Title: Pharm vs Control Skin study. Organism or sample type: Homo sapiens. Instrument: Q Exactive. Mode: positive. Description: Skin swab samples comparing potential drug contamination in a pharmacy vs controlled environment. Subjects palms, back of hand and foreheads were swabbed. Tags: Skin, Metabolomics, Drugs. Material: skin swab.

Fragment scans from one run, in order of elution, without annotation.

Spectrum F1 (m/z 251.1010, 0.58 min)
251.1008 100
151.0392 17
191.0702 11
99.0441 9
93.0699 8
85.0652 8
104.9027 6

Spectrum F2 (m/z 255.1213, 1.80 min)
255.1202 100
195.1012 14
237.1118 11
167.1084 10
181.8074 8
157.9631 7
110.8827 7
125.0604 7
70.9573 7

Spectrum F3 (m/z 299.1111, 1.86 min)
299.1106 100
263.0917 12
281.1374 12
99.0444 10
197.0810 8
101.0598 6
139.0759 6

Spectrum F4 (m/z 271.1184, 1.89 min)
271.1191 100
99.0442 16
77.9039 10
109.0649 9
228.1126 8
193.1226 7
77.9080 6
111.0800 6
95.0490 5
212.1105 5
181.0502 5
53.9033 4
88.1142 4

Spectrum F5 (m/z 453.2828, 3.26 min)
453.2852 100
137.0606 13
111.0803 11
93.0700 10
114.8570 7
84.0565 6
60.0124 6
183.7814 6
65.9679 6
